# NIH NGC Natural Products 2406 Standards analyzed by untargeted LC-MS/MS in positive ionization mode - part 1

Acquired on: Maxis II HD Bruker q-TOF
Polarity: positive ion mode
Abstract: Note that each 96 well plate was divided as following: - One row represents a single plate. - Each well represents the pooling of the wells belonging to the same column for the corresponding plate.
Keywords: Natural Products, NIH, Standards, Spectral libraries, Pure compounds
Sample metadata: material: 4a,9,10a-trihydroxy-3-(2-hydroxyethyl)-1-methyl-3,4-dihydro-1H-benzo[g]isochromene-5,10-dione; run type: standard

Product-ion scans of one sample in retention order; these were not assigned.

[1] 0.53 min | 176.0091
| m/z | rel. int. |
|---|---|
| 77.988 | 104 |
| 86.005 | 313 |
| 86.995 | 107 |
| 95.010 | 999 |
| 96.004 | 205 |
| 100.937 | 105 |
| 102.951 | 73 |
| 104.014 | 663 |
| 107.129 | 57 |
| 108.009 | 50 |
| 116.006 | 393 |
| 125.011 | 317 |
| 146.008 | 171 |
| 147.004 | 60 |

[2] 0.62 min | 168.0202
| m/z | rel. int. |
|---|---|
| 79.005 | 235 |
| 91.985 | 127 |
| 100.002 | 115 |
| 101.005 | 343 |
| 101.998 | 523 |
| 102.999 | 118 |
| 108.017 | 793 |
| 109.008 | 999 |
| 110.010 | 126 |
| 110.959 | 158 |
| 117.022 | 152 |
| 121.987 | 180 |
| 138.018 | 223 |
| 139.995 | 235 |

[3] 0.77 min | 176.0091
| m/z | rel. int. |
|---|---|
| 76.997 | 133 |
| 86.004 | 315 |
| 86.994 | 224 |
| 95.009 | 999 |
| 95.981 | 47 |
| 95.999 | 131 |
| 97.000 | 85 |
| 104.014 | 675 |
| 109.987 | 51 |
| 116.005 | 340 |
| 117.003 | 58 |
| 125.011 | 174 |
| 137.001 | 49 |
| 146.006 | 114 |

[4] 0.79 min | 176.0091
| m/z | rel. int. |
|---|---|
| 76.998 | 77 |
| 86.003 | 405 |
| 86.985 | 46 |
| 94.910 | 48 |
| 94.986 | 51 |
| 95.009 | 999 |
| 95.105 | 59 |
| 95.996 | 101 |
| 104.014 | 745 |
| 107.989 | 40 |
| 108.010 | 67 |
| 116.005 | 452 |
| 125.012 | 204 |
| 146.006 | 186 |

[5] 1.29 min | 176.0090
| m/z | rel. int. |
|---|---|
| 76.998 | 85 |
| 86.003 | 407 |
| 88.004 | 50 |
| 94.958 | 37 |
| 95.009 | 999 |
| 96.001 | 285 |
| 97.993 | 33 |
| 104.014 | 518 |
| 104.946 | 57 |
| 116.007 | 232 |
| 116.069 | 37 |
| 119.997 | 33 |
| 125.006 | 58 |
| 126.015 | 33 |

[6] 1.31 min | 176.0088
| m/z | rel. int. |
|---|---|
| 76.992 | 72 |
| 77.988 | 101 |
| 86.001 | 210 |
| 86.995 | 114 |
| 87.996 | 59 |
| 94.989 | 47 |
| 95.009 | 999 |
| 96.000 | 165 |
| 100.879 | 53 |
| 104.013 | 627 |
| 108.010 | 84 |
| 116.005 | 90 |
| 125.011 | 140 |
| 146.008 | 132 |

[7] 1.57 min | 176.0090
| m/z | rel. int. |
|---|---|
| 76.998 | 34 |
| 77.991 | 65 |
| 79.020 | 30 |
| 86.002 | 248 |
| 95.009 | 999 |
| 96.005 | 120 |
| 99.004 | 42 |
| 104.013 | 514 |
| 108.009 | 97 |
| 116.005 | 131 |
| 116.123 | 46 |
| 117.998 | 33 |
| 125.012 | 195 |
| 146.004 | 71 |

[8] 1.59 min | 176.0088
| m/z | rel. int. |
|---|---|
| 76.999 | 123 |
| 77.987 | 122 |
| 86.003 | 198 |
| 86.996 | 66 |
| 88.003 | 84 |
| 89.019 | 39 |
| 95.009 | 999 |
| 95.999 | 165 |
| 97.001 | 83 |
| 97.992 | 51 |
| 104.015 | 542 |
| 116.004 | 372 |
| 118.007 | 63 |
| 146.008 | 48 |

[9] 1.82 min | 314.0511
| m/z | rel. int. |
|---|---|
| 116.987 | 106 |
| 117.036 | 221 |
| 134.977 | 193 |
| 135.043 | 266 |
| 145.028 | 149 |
| 152.986 | 240 |
| 161.010 | 136 |
| 163.041 | 999 |
| 170.999 | 246 |
| 207.025 | 173 |
| 233.029 | 105 |
| 255.019 | 187 |
| 273.025 | 198 |
| 309.034 | 195 |

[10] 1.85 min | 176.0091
| m/z | rel. int. |
|---|---|
| 76.999 | 51 |
| 85.877 | 41 |
| 85.914 | 26 |
| 86.004 | 369 |
| 86.992 | 77 |
| 89.990 | 24 |
| 95.010 | 999 |
| 96.003 | 126 |
| 104.015 | 305 |
| 105.015 | 55 |
| 107.001 | 63 |
| 116.005 | 229 |
| 125.011 | 115 |
| 146.006 | 114 |

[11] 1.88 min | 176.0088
| m/z | rel. int. |
|---|---|
| 77.988 | 38 |
| 86.002 | 413 |
| 86.996 | 73 |
| 94.937 | 32 |
| 95.009 | 999 |
| 96.001 | 129 |
| 103.991 | 102 |
| 104.014 | 390 |
| 105.014 | 32 |
| 116.005 | 370 |
| 118.028 | 34 |
| 125.011 | 168 |
| 129.015 | 42 |
| 146.006 | 81 |

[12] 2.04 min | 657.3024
| m/z | rel. int. |
|---|---|
| 281.097 | 75 |
| 444.184 | 62 |
| 503.258 | 67 |
| 504.244 | 81 |
| 521.245 | 77 |
| 522.257 | 87 |
| 539.279 | 65 |
| 540.260 | 63 |
| 557.288 | 91 |
| 593.284 | 74 |
| 611.309 | 140 |
| 639.289 | 324 |
| 640.288 | 96 |
| 657.301 | 999 |

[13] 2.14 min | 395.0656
| m/z | rel. int. |
|---|---|
| 117.032 | 134 |
| 124.993 | 110 |
| 135.040 | 165 |
| 159.034 | 110 |
| 161.008 | 75 |
| 163.041 | 999 |
| 203.025 | 110 |
| 211.015 | 99 |
| 223.037 | 83 |
| 237.008 | 123 |
| 273.020 | 121 |
| 315.019 | 70 |
| 317.040 | 86 |
| 350.735 | 112 |

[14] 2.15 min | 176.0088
| m/z | rel. int. |
|---|---|
| 75.900 | 41 |
| 76.999 | 83 |
| 77.988 | 66 |
| 86.003 | 400 |
| 86.992 | 178 |
| 87.997 | 138 |
| 95.009 | 999 |
| 96.003 | 61 |
| 96.996 | 37 |
| 104.013 | 670 |
| 116.001 | 196 |
| 125.011 | 94 |
| 137.003 | 27 |
| 146.006 | 78 |

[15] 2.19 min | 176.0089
| m/z | rel. int. |
|---|---|
| 77.985 | 46 |
| 86.002 | 373 |
| 86.047 | 51 |
| 86.990 | 355 |
| 94.991 | 226 |
| 95.009 | 999 |
| 95.038 | 61 |
| 96.000 | 200 |
| 99.009 | 55 |
| 104.016 | 410 |
| 116.003 | 264 |
| 117.999 | 96 |
| 125.008 | 80 |
| 147.007 | 46 |

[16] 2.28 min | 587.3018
| m/z | rel. int. |
|---|---|
| 100.040 | 154 |
| 102.091 | 118 |
| 168.102 | 109 |
| 184.095 | 73 |
| 201.122 | 154 |
| 215.102 | 999 |
| 216.107 | 189 |
| 275.030 | 400 |
| 317.083 | 84 |
| 372.234 | 75 |
| 373.207 | 206 |
| 400.227 | 78 |
| 415.221 | 244 |
| 416.223 | 69 |

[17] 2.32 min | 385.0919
| m/z | rel. int. |
|---|---|
| 105.039 | 33 |
| 141.066 | 26 |
| 169.064 | 49 |
| 179.053 | 21 |
| 197.059 | 86 |
| 199.035 | 28 |
| 207.046 | 21 |
| 225.051 | 123 |
| 235.038 | 74 |
| 252.983 | 20 |
| 253.049 | 999 |
| 254.050 | 122 |

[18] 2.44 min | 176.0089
| m/z | rel. int. |
|---|---|
| 76.998 | 56 |
| 77.985 | 116 |
| 86.005 | 260 |
| 86.992 | 86 |
| 95.009 | 999 |
| 97.996 | 150 |
| 104.014 | 779 |
| 106.996 | 134 |
| 107.993 | 156 |
| 116.006 | 233 |
| 125.014 | 172 |
| 126.001 | 143 |
| 149.135 | 52 |
| 152.994 | 54 |

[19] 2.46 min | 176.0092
| m/z | rel. int. |
|---|---|
| 77.985 | 31 |
| 79.022 | 28 |
| 86.004 | 193 |
| 86.987 | 73 |
| 95.009 | 999 |
| 96.005 | 64 |
| 104.015 | 463 |
| 107.002 | 69 |
| 109.987 | 34 |
| 113.018 | 40 |
| 116.007 | 163 |
| 125.011 | 77 |
| 137.004 | 28 |
| 146.011 | 63 |

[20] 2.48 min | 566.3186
| m/z | rel. int. |
|---|---|
| 100.038 | 35 |
| 138.092 | 126 |
| 154.085 | 38 |
| 166.086 | 999 |
| 167.091 | 213 |
| 183.113 | 51 |
| 184.096 | 131 |
| 201.126 | 45 |
| 253.049 | 77 |
| 254.050 | 37 |
| 283.129 | 203 |
| 284.128 | 39 |
| 483.248 | 327 |
| 484.251 | 57 |

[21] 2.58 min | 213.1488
| m/z | rel. int. |
|---|---|
| 81.070 | 57 |
| 85.988 | 85 |
| 86.004 | 246 |
| 91.057 | 152 |
| 94.983 | 144 |
| 95.009 | 999 |
| 104.015 | 794 |
| 105.044 | 52 |
| 106.042 | 56 |
| 116.006 | 179 |
| 131.085 | 78 |
| 133.100 | 41 |
| 134.907 | 129 |
| 139.021 | 77 |

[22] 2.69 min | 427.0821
| m/z | rel. int. |
|---|---|
| 91.055 | 186 |
| 119.046 | 539 |
| 147.043 | 999 |
| 175.959 | 86 |
| 277.042 | 80 |
| 278.185 | 111 |
| 347.047 | 452 |
| 356.033 | 86 |
| 365.053 | 704 |
| 366.058 | 107 |
| 371.023 | 82 |
| 407.048 | 415 |
| 408.048 | 83 |
| 425.047 | 235 |

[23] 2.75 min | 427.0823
| m/z | rel. int. |
|---|---|
| 79.021 | 97 |
| 111.085 | 109 |
| 119.052 | 192 |
| 147.044 | 999 |
| 148.048 | 105 |
| 159.119 | 108 |
| 270.185 | 120 |
| 329.036 | 127 |
| 330.178 | 91 |
| 330.205 | 109 |
| 347.048 | 108 |
| 365.045 | 351 |
| 407.046 | 116 |
| 425.065 | 148 |

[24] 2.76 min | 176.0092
| m/z | rel. int. |
|---|---|
| 86.005 | 181 |
| 88.000 | 52 |
| 90.002 | 54 |
| 95.009 | 999 |
| 95.998 | 145 |
| 99.006 | 47 |
| 101.005 | 42 |
| 103.981 | 46 |
| 104.014 | 475 |
| 107.006 | 109 |
| 116.005 | 330 |
| 119.998 | 44 |
| 125.011 | 149 |
| 149.037 | 62 |

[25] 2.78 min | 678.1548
| m/z | rel. int. |
|---|---|
| 119.046 | 52 |
| 127.039 | 34 |
| 147.044 | 999 |
| 148.047 | 109 |
| 291.087 | 65 |
| 309.100 | 177 |
| 347.045 | 125 |
| 365.053 | 138 |
| 366.061 | 58 |
| 371.033 | 32 |
| 473.073 | 31 |
| 619.113 | 160 |
| 620.111 | 50 |
| 637.119 | 82 |

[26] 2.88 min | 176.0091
| m/z | rel. int. |
|---|---|
| 76.997 | 84 |
| 77.988 | 67 |
| 86.005 | 158 |
| 86.994 | 42 |
| 95.009 | 999 |
| 96.002 | 39 |
| 104.014 | 391 |
| 107.002 | 52 |
| 109.986 | 33 |
| 116.007 | 161 |
| 117.001 | 25 |
| 118.002 | 22 |
| 125.010 | 37 |
| 146.006 | 70 |

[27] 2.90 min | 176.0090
| m/z | rel. int. |
|---|---|
| 76.997 | 68 |
| 86.003 | 281 |
| 86.041 | 29 |
| 86.994 | 97 |
| 95.009 | 999 |
| 96.000 | 87 |
| 104.015 | 596 |
| 105.014 | 42 |
| 108.012 | 27 |
| 116.005 | 169 |
| 124.962 | 41 |
| 125.009 | 66 |
| 146.006 | 57 |
| 147.004 | 28 |

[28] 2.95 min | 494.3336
| m/z | rel. int. |
|---|---|
| 83.083 | 204 |
| 85.029 | 140 |
| 93.070 | 187 |
| 95.087 | 579 |
| 107.088 | 262 |
| 121.101 | 506 |
| 135.115 | 150 |
| 137.131 | 200 |
| 219.209 | 999 |
| 237.220 | 370 |
| 243.215 | 286 |
| 261.222 | 211 |
| 279.230 | 689 |
| 297.239 | 371 |

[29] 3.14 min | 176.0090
| m/z | rel. int. |
|---|---|
| 76.998 | 67 |
| 86.003 | 326 |
| 86.994 | 165 |
| 87.090 | 31 |
| 95.007 | 999 |
| 96.005 | 168 |
| 97.003 | 28 |
| 104.013 | 470 |
| 116.005 | 144 |
| 116.994 | 37 |
| 118.994 | 30 |
| 125.009 | 65 |
| 134.980 | 34 |
| 146.008 | 65 |

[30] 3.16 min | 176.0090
| m/z | rel. int. |
|---|---|
| 74.977 | 54 |
| 86.002 | 171 |
| 86.994 | 117 |
| 87.992 | 35 |
| 95.009 | 999 |
| 96.001 | 170 |
| 104.013 | 407 |
| 105.016 | 23 |
| 116.007 | 241 |
| 120.958 | 29 |
| 125.009 | 131 |
| 146.006 | 90 |
| 156.985 | 32 |
| 158.015 | 30 |
